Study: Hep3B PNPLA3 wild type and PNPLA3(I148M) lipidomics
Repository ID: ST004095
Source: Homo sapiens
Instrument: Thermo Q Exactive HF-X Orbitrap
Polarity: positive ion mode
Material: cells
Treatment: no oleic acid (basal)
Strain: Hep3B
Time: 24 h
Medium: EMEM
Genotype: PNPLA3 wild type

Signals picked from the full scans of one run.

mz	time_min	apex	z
860.6089	8.88	7.8e5	1
573.4875	8.88	6.3e5	1
1664.0410	8.88	5.6e5	1
894.5855	8.88	5.5e5	1
702.5064	8.90	6.1e6	1
900.5590	8.90	2.9e6	1
878.5692	8.90	2.6e6	1
623.5029	8.90	2.1e6	1
750.5640	8.90	1.7e6	1
865.4960	8.90	1.3e6	1
712.5272	8.90	1.2e6	1
914.5908	8.90	6.9e5	1
697.5251	8.91	3.9e6	1
804.4787	8.97	5.4e5	1
626.3574	8.99	7.9e5	1
684.6114	9.00	1.2e6	-
631.3125	9.00	7.8e5	1
352.2454	9.02	6.4e5	-
657.5924	9.04	4.6e6	1
764.5438	9.04	4.5e6	1
311.2577	9.04	3.3e6	1
747.5168	9.04	1.8e6	1
639.5820	9.05	1.1e6	1
769.4993	9.05	9.3e5	1
674.6194	9.06	6.2e5	-
808.5120	9.08	1.5e6	1
772.5482	9.08	9.2e5	-
888.5594	9.08	7.1e5	1
678.5602	9.09	8.6e5	-
611.5031	9.09	5.9e5	1
361.2735	9.09	5.9e5	-
706.4801	9.11	9.8e5	1
786.5284	9.11	7.5e5	-
1153.7196	9.13	1.8e6	1
814.5590	9.13	1.7e6	1
597.4873	9.13	9.5e5	1
679.5765	9.13	8.8e5	1
679.5666	9.14	6.7e5	-
836.4630	9.14	6.7e5	1
826.5924	9.14	5.5e5	1
864.5743	9.15	2.0e6	1
365.3049	9.15	7.5e5	-
214.4067	9.15	6.8e5	-
531.4077	9.15	6.6e5	-
1356.0066	9.17	7.3e5	1
768.4757	9.17	7.0e5	-
801.5906	9.17	6.1e5	1
797.5317	9.17	5.4e5	-
683.6084	9.18	2.3e6	-
716.4630	9.18	2.1e6	1
673.3663	9.18	1.1e6	-
683.7038	9.18	1.0e6	-
707.0245	9.18	6.8e5	-
696.1551	9.18	5.6e5	-
637.6238	9.20	9.3e5	-
758.4706	9.20	8.6e5	-
595.4716	9.22	9.9e5	1
750.5652	9.23	2.3e6	-
902.8156	9.23	1.5e6	-
824.5816	9.23	1.3e6	-
800.5788	9.23	1.1e6	-
636.4597	9.24	6.7e5	-
842.5828	9.24	6.1e5	-
842.5080	9.24	5.4e5	-
659.5127	9.26	8.8e5	-
682.5608	9.26	7.8e5	-
848.5876	9.26	5.5e5	-
826.5348	9.28	3.1e6	1
788.5172	9.28	1.6e6	-
387.2890	9.28	1.2e6	1
751.5687	9.28	1.0e6	1
1010.6624	9.28	6.9e5	-
822.5676	9.28	6.8e5	-
700.5700	9.28	6.1e5	-
840.5738	9.29	3.0e6	1
699.0889	9.29	1.1e6	-
710.0186	9.29	1.0e6	-
823.5472	9.31	6.6e5	-
1382.0214	9.31	5.3e5	1
789.5221	9.32	1.0e6	-
704.5796	9.33	1.9e6	-
214.4096	9.33	8.9e5	-
758.4965	9.33	7.0e5	1
748.5532	9.35	1.7e6	1
634.4797	9.35	9.1e5	-
621.4868	9.37	1.4e6	1
773.5308	9.37	1.3e6	1
942.5828	9.37	6.1e5	-
883.5326	9.38	6.4e6	1
790.5578	9.38	3.5e6	1
905.5150	9.38	2.3e6	1
337.2734	9.38	2.1e6	1
784.4872	9.38	1.5e6	1
743.4806	9.38	9.3e5	1
1466.0222	9.38	8.6e5	1
862.4787	9.38	7.1e5	-
720.5374	9.38	6.7e5	-
724.4912	9.40	2.8e6	1
812.5227	9.40	1.6e6	1
698.5562	9.40	9.8e5	1
